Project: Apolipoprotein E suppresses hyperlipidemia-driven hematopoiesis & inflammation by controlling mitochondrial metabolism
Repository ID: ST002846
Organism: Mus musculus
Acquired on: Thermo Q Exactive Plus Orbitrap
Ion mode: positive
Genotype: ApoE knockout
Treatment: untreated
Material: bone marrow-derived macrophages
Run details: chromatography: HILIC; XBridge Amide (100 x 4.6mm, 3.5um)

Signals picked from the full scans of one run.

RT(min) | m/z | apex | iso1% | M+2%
9.52 | 761.0144 | 3.8e7 | 18 | -
9.52 | 843.0171 | 2.4e7 | 22 | 7
9.52 | 228.0218 | 1.2e7 | 8 | -
9.52 | 268.9922 | 9.4e6 | - | -
9.52 | 105.9955 | 5.9e6 | - | -
9.52 | 720.0135 | 5.5e6 | 17 | -
9.52 | 884.0191 | 2.8e6 | 24 | -
9.52 | 843.5184 | 2.1e6 | - | -
9.52 | 75.4450 | 1.9e6 | - | -
9.52 | 625.9839 | 1.5e6 | - | -
9.52 | 84.5565 | 1.2e6 | - | -
9.55 | 761.5157 | 2.4e6 | - | -
9.55 | 638.5125 | 2.0e6 | - | -
9.58 | 186.9838 | 1.3e6 | - | -
9.60 | 64.0160 | 2.1e8 | - | -
9.63 | 105.0422 | 1.0e8 | 5 | -
9.66 | 104.9923 | 2.4e8 | - | -
9.66 | 64.0159 | 2.0e8 | - | -
9.66 | 802.0161 | 5.2e6 | 50 | -
9.66 | 679.5135 | 1.8e6 | - | -
9.66 | 351.0188 | 1.1e6 | - | -
9.68 | 763.0194 | 2.1e6 | - | -
9.77 | 104.9923 | 2.4e8 | 2 | -
9.77 | 284.9721 | 7.1e6 | - | -
9.77 | 708.0384 | 1.3e6 | 31 | -
9.77 | 790.0400 | 1.2e6 | 26 | -
9.79 | 216.0218 | 3.3e6 | - | -
9.79 | 462.0308 | 2.7e6 | 22 | -
9.79 | 82.0263 | 1.4e6 | - | -
9.82 | 105.0422 | 1.0e8 | - | -
9.82 | 134.0188 | 8.6e6 | - | -
9.82 | 298.0246 | 5.9e6 | 10 | -
9.82 | 380.0277 | 3.4e6 | 12 | -
9.82 | 544.0342 | 2.2e6 | 20 | -
9.82 | 90.0549 | 2.2e6 | - | -
9.82 | 626.0354 | 1.8e6 | 19 | -
9.82 | 884.5203 | 1.4e6 | - | -
9.82 | 612.9833 | 1.2e6 | - | -
9.85 | 64.0160 | 1.9e8 | - | -
9.85 | 184.0944 | 3.2e6 | 10 | -
